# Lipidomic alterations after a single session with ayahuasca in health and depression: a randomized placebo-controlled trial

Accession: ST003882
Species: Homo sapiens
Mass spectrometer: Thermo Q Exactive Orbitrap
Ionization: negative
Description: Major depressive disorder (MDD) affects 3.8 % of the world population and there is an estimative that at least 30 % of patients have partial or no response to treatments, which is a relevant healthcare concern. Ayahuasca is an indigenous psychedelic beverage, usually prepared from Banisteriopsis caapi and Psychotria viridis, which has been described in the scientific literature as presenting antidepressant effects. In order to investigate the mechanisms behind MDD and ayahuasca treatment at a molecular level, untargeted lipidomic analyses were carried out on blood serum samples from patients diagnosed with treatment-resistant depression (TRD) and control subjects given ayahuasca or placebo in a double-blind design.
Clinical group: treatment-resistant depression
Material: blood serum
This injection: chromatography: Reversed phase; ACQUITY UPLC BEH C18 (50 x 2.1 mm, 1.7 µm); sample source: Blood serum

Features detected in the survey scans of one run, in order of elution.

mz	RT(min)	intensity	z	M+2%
351.2205	2.90	8.6e4	-	-
493.3383	2.90	8.6e4	-	-
443.2401	2.90	7.8e4	-	-
453.1979	2.90	7.6e4	-	-
315.9272	2.91	4.7e5	-	-
294.8882	2.91	2.8e5	-	-
172.9504	2.91	9.0e4	-	-
494.8278	2.92	1.2e5	-	-
350.8500	2.92	7.5e4	-	-
470.8279	2.93	8.4e4	-	-
141.0114	2.96	2.8e5	-	-
430.8355	2.96	2.3e5	1	-
230.0280	2.96	7.9e4	-	-
257.1031	2.96	7.3e4	-	-
140.9717	2.97	1.4e5	-	-
234.9287	2.98	1.4e5	-	-
374.9486	2.98	7.5e4	-	-
352.9486	2.99	1.5e5	-	-
508.8126	3.01	1.5e5	-	-
117.0194	3.01	7.7e4	-	-
550.7688	3.03	7.1e4	-	-
524.2784	3.04	9.2e4	-	-
392.9064	3.06	4.1e5	-	-
329.2486	3.07	2.6e5	1	-
358.9512	3.08	8.7e4	-	-
221.1820	3.08	7.1e4	-	-
478.9340	3.09	8.4e4	-	-
290.8834	3.09	7.2e4	-	-
448.8460	3.11	1.3e5	-	-
141.0116	3.13	2.5e5	-	-
165.0192	3.13	8.2e4	-	-
337.1428	3.14	2.4e5	-	-
347.1713	3.14	2.3e5	-	-
339.1397	3.14	9.1e4	-	-
235.9209	3.16	8.9e4	-	-
329.1605	3.16	7.8e4	-	-
348.2754	3.17	9.9e4	-	-
113.0608	3.17	8.2e4	-	-
169.1234	3.17	7.1e4	-	-
357.9745	3.18	7.4e4	-	-
